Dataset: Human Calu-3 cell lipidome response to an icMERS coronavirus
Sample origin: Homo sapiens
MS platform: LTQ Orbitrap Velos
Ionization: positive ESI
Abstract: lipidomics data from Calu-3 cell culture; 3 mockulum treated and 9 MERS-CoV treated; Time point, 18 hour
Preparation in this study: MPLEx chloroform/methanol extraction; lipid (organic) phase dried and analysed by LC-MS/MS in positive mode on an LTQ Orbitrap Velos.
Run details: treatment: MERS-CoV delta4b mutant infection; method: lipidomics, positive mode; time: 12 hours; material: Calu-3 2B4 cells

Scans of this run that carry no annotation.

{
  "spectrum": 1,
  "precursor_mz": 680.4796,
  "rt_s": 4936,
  "mass_to_charge": [663.652, 662.681, 661.673, 645.793, 644.566, 635.555, 624.589, 623.370, 622.395, 621.309, 620.520, 619.799, 597.781, 596.331, 595.350, 568.526, 486.481, 409.311],
  "I": [0.389, 1.000, 0.148, 0.086, 0.091, 0.090, 0.426, 0.263, 0.250, 0.168, 0.247, 0.109, 0.087, 0.078, 0.151, 0.095, 0.081, 0.075]
}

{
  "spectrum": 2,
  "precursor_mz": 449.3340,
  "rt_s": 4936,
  "mass_to_charge": [431.435, 431.323, 391.230, 389.236, 389.200, 380.325, 367.193, 360.889, 359.339, 311.722, 267.099, 252.875, 179.027, 139.015, 138.001, 123.116, 109.100, 104.992],
  "I": [0.144, 0.179, 0.191, 0.171, 0.134, 0.165, 0.168, 0.136, 0.147, 0.137, 0.185, 0.126, 1.000, 0.127, 0.192, 0.177, 0.236, 0.309]
}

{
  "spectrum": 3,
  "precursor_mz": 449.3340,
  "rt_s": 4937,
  "mass_to_charge": [432.268, 431.402, 413.343, 392.291, 391.246, 390.254, 389.201, 367.306, 361.261, 309.250, 308.318, 291.236, 290.226, 289.314, 142.049, 141.102, 99.077, 85.107],
  "I": [0.184, 1.000, 0.159, 0.089, 0.322, 0.119, 0.525, 0.105, 0.099, 0.209, 0.150, 0.364, 0.251, 0.085, 0.315, 0.314, 0.123, 0.090]
}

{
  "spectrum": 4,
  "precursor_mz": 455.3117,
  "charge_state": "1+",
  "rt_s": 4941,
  "mass_to_charge": [438.451, 437.395, 419.438, 397.290, 396.204, 395.288, 381.373, 373.155, 371.198, 370.143, 369.359, 367.206, 359.132, 341.273, 329.181, 325.203, 315.235, 295.235],
  "I": [0.180, 1.000, 0.167, 0.332, 0.094, 0.518, 0.149, 0.387, 0.097, 0.129, 0.086, 0.156, 0.089, 0.082, 0.224, 0.252, 0.230, 0.117]
}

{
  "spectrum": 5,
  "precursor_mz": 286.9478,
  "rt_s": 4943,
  "mass_to_charge": [270.199, 269.232, 268.254, 245.099, 244.174, 243.099, 241.020, 231.185, 229.038, 227.080, 226.142, 222.923, 212.077, 204.959, 177.016, 155.038, 135.024, 104.939],
  "I": [0.065, 0.358, 0.188, 0.154, 0.070, 0.029, 0.027, 0.030, 0.199, 0.110, 0.072, 0.032, 0.046, 0.115, 0.056, 0.037, 0.028, 1.000]
}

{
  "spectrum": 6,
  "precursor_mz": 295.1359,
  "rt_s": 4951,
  "mass_to_charge": [278.208, 277.258, 259.249, 253.093, 251.227, 249.225, 239.232, 237.103, 235.132, 221.152, 218.179, 197.147, 183.074, 179.090, 177.133, 159.022, 123.075, 99.013],
  "I": [0.112, 1.000, 0.147, 0.091, 0.048, 0.076, 0.045, 0.424, 0.255, 0.095, 0.040, 0.041, 0.058, 0.178, 0.101, 0.080, 0.052, 0.061]
}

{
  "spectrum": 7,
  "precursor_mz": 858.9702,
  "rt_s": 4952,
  "mass_to_charge": [858.973, 184.074, 125.000],
  "I": [1.000, 0.191, 0.006]
}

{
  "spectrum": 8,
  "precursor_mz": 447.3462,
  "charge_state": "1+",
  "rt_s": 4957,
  "mass_to_charge": [431.147, 430.390, 429.417, 387.194, 307.136, 289.049, 286.965, 166.928, 148.903, 141.017, 99.013, 85.016],
  "I": [0.022, 0.024, 0.054, 0.029, 0.481, 1.000, 0.024, 0.036, 0.169, 0.906, 0.245, 0.316]
}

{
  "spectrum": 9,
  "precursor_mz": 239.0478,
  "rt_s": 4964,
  "mass_to_charge": [222.186, 197.041, 196.169, 196.040, 195.036, 182.154, 180.995, 180.011, 179.027, 162.001, 156.011, 138.985, 138.001, 134.979, 117.971, 116.968],
  "I": [0.028, 0.344, 0.026, 1.000, 0.435, 0.060, 0.221, 0.038, 0.521, 0.159, 0.031, 0.025, 0.303, 0.037, 0.178, 0.379]
}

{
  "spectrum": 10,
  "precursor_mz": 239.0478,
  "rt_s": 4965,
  "mass_to_charge": [222.220, 221.180, 220.196, 197.021, 196.017, 195.004, 182.164, 181.154, 178.996, 178.084, 124.095],
  "I": [0.035, 0.163, 0.038, 0.206, 1.000, 0.444, 0.044, 0.025, 0.479, 0.027, 0.024]
}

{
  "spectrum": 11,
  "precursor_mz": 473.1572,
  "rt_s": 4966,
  "mass_to_charge": [417.220, 399.203, 385.210, 384.471, 361.157, 331.183, 325.165, 320.970, 305.091, 296.945, 267.121, 237.083, 205.043, 195.036, 181.084, 116.968, 104.992, 103.076],
  "I": [1.000, 0.041, 0.036, 0.033, 0.386, 0.034, 0.038, 0.051, 0.033, 0.064, 0.039, 0.381, 0.042, 0.702, 0.045, 0.049, 0.309, 0.106]
}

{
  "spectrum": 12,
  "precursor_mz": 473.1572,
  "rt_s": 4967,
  "mass_to_charge": [456.406, 455.379, 454.342, 427.332, 417.278, 415.192, 413.258, 412.490, 411.361, 399.308, 391.127, 387.361, 385.302, 341.183, 288.905, 237.004, 221.083, 194.978],
  "I": [0.087, 0.225, 0.128, 0.026, 0.748, 0.116, 0.176, 0.058, 0.026, 0.027, 0.064, 0.026, 0.033, 0.032, 0.059, 1.000, 0.029, 0.085]
}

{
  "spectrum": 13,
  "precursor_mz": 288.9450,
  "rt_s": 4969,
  "mass_to_charge": [229.033, 228.204, 227.201, 174.948, 174.915, 172.972, 144.940, 116.909, 106.086, 104.992],
  "I": [0.026, 0.024, 0.220, 0.022, 0.184, 0.206, 0.030, 0.040, 0.392, 1.000]
}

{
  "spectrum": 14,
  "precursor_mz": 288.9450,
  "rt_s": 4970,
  "mass_to_charge": [272.193, 271.204, 270.270, 261.230, 247.180, 246.082, 243.182, 231.016, 229.109, 227.165, 207.073, 189.036, 163.074, 121.106, 107.114, 106.124, 104.954, 88.082],
  "I": [0.104, 0.527, 0.166, 0.054, 0.090, 0.043, 0.054, 0.198, 0.256, 0.350, 0.073, 0.044, 0.045, 0.046, 0.065, 1.000, 0.680, 0.113]
}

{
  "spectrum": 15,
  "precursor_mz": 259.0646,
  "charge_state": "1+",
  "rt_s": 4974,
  "mass_to_charge": [242.114, 241.091, 240.173, 230.161, 223.130, 217.014, 215.969, 215.178, 213.131, 200.053, 199.057, 190.093, 177.033, 176.165, 174.146, 156.947, 90.086, 76.101],
  "I": [0.255, 0.764, 0.321, 0.120, 0.140, 1.000, 0.135, 0.143, 0.239, 0.142, 0.332, 0.076, 0.164, 0.071, 0.079, 0.433, 0.112, 0.096]
}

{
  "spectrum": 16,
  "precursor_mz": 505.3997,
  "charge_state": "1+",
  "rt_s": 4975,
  "mass_to_charge": [497.075, 488.485, 487.431, 486.684, 463.453, 461.173, 459.922, 448.185, 447.302, 445.380, 429.283, 423.154, 421.101, 420.096, 399.357, 375.253, 347.339, 235.248],
  "I": [0.219, 0.293, 1.000, 0.156, 0.082, 0.073, 0.042, 0.047, 0.183, 0.406, 0.043, 0.128, 0.056, 0.096, 0.051, 0.055, 0.045, 0.046]
}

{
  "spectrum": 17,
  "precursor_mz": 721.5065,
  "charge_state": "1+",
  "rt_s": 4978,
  "mass_to_charge": [704.755, 703.781, 702.674, 685.735, 678.790, 677.675, 663.457, 661.365, 659.829, 647.604, 639.349, 636.575, 597.714, 551.749, 485.451, 470.420, 397.365, 184.091],
  "I": [0.203, 0.978, 0.239, 0.337, 0.131, 0.173, 0.299, 1.000, 0.114, 0.198, 0.227, 0.157, 0.106, 0.100, 0.113, 0.101, 0.343, 0.368]
}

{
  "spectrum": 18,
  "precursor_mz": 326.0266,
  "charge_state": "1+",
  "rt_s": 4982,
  "mass_to_charge": [267.993, 267.012, 266.988, 266.006, 251.047, 249.975, 233.036, 229.101, 224.979, 223.995, 197.079, 183.023, 174.992, 163.035, 153.070, 141.996, 133.086, 98.984],
  "I": [0.059, 0.157, 1.000, 0.180, 0.036, 0.102, 0.098, 0.032, 0.568, 0.199, 0.037, 0.029, 0.040, 0.034, 0.047, 0.039, 0.027, 0.192]
}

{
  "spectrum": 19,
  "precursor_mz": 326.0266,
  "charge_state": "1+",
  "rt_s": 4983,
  "mass_to_charge": [318.348, 310.368, 309.220, 308.266, 291.278, 285.266, 269.154, 268.139, 267.079, 266.152, 253.254, 251.078, 245.185, 197.038, 183.116, 175.024, 137.137, 123.098],
  "I": [0.077, 0.086, 0.508, 0.293, 0.098, 0.078, 0.184, 0.074, 1.000, 0.063, 0.133, 0.496, 0.230, 0.162, 0.110, 0.144, 0.090, 0.066]
}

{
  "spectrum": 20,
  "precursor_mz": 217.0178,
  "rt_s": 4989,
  "mass_to_charge": [199.082, 198.253, 181.162, 176.128, 175.025, 174.214, 173.121, 158.072, 157.079, 156.040, 155.105, 153.084, 143.129, 139.101, 133.013, 129.969, 115.052, 114.033],
  "I": [0.455, 0.169, 0.031, 0.092, 0.146, 0.076, 0.526, 0.034, 1.000, 0.055, 0.292, 0.028, 0.033, 0.038, 0.028, 0.042, 0.156, 0.117]
}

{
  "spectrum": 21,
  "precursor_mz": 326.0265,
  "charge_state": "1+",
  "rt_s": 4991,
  "mass_to_charge": [266.990, 266.007, 265.006, 233.166, 224.979, 223.979, 222.994],
  "I": [1.000, 0.400, 0.037, 0.030, 0.360, 0.086, 0.032]
}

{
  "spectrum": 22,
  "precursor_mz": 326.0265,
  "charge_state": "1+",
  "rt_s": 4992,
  "mass_to_charge": [309.228, 308.296, 307.279, 291.250, 284.206, 283.235, 279.288, 268.196, 267.186, 266.134, 265.274, 263.262, 251.217, 194.116, 181.134, 179.208, 169.004, 137.099],
  "I": [0.325, 1.000, 0.706, 0.109, 0.226, 0.120, 0.125, 0.283, 0.391, 0.900, 0.292, 0.176, 0.116, 0.089, 0.184, 0.169, 0.109, 0.098]
}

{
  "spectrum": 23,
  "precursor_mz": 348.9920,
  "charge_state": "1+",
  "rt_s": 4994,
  "mass_to_charge": [340.667, 332.187, 331.226, 313.210, 308.233, 307.328, 305.145, 303.244, 291.145, 289.216, 288.224, 267.035, 265.136, 233.259, 221.181, 203.083, 187.162, 85.044],
  "I": [0.177, 0.120, 1.000, 0.112, 0.081, 0.123, 0.173, 0.153, 0.215, 0.238, 0.100, 0.313, 0.088, 0.139, 0.118, 0.080, 0.153, 0.082]
}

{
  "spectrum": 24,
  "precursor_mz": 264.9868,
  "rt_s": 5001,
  "mass_to_charge": [264.987, 247.973, 247.242, 241.988, 223.979, 222.977, 221.993, 207.003, 149.133, 135.117, 123.117, 111.117, 109.101, 97.101, 95.085],
  "I": [0.784, 0.023, 0.097, 0.033, 0.201, 1.000, 0.062, 0.030, 0.028, 0.026, 0.023, 0.025, 0.028, 0.031, 0.033]
}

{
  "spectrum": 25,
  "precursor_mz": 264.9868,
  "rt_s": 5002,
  "mass_to_charge": [247.203, 246.167, 222.143, 209.157, 207.056, 205.246, 191.111, 177.059, 163.137, 151.018, 149.112, 123.033, 121.118, 111.065, 109.028, 97.055, 95.084, 81.057],
  "I": [1.000, 0.121, 0.046, 0.059, 0.047, 0.076, 0.087, 0.053, 0.101, 0.066, 0.083, 0.078, 0.070, 0.050, 0.042, 0.057, 0.075, 0.046]
}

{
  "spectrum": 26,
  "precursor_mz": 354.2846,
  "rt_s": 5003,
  "mass_to_charge": [337.263, 336.279, 318.217, 312.313, 310.184, 296.127, 295.117, 294.156, 175.046, 103.004],
  "I": [0.216, 0.140, 0.038, 0.026, 0.022, 0.025, 0.028, 0.053, 0.545, 1.000]
}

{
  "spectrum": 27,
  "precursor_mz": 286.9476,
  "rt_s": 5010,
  "mass_to_charge": [270.332, 269.224, 268.197, 251.219, 245.157, 244.098, 243.079, 240.941, 228.970, 227.046, 226.171, 216.039, 212.031, 211.104, 205.019, 200.149, 137.145, 104.918],
  "I": [0.043, 0.207, 0.152, 0.050, 0.157, 0.050, 0.094, 0.028, 0.185, 0.144, 0.050, 0.025, 0.030, 0.029, 0.158, 0.035, 0.036, 1.000]
}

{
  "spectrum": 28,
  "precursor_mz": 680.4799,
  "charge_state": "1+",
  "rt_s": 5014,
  "mass_to_charge": [663.526, 662.637, 661.917, 645.312, 644.081, 638.508, 624.560, 623.278, 622.410, 621.417, 620.370, 598.307, 596.286, 595.284, 594.127, 568.455, 534.303, 496.189],
  "I": [0.546, 1.000, 0.149, 0.148, 0.076, 0.070, 0.272, 0.124, 0.232, 0.211, 0.373, 0.100, 0.060, 0.151, 0.073, 0.091, 0.068, 0.059]
}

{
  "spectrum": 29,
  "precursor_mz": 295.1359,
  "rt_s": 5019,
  "mass_to_charge": [278.089, 277.170, 276.246, 267.296, 253.026, 249.252, 237.073, 236.148, 235.078, 234.213, 222.139, 221.172, 207.117, 193.074, 181.201, 178.993, 137.058, 123.035],
  "I": [0.184, 1.000, 0.177, 0.122, 0.096, 0.103, 0.447, 0.054, 0.220, 0.057, 0.061, 0.073, 0.090, 0.069, 0.053, 0.142, 0.077, 0.075]
}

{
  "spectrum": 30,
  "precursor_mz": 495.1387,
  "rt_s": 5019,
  "mass_to_charge": [439.204, 383.141, 259.065],
  "I": [0.444, 0.128, 1.000]
}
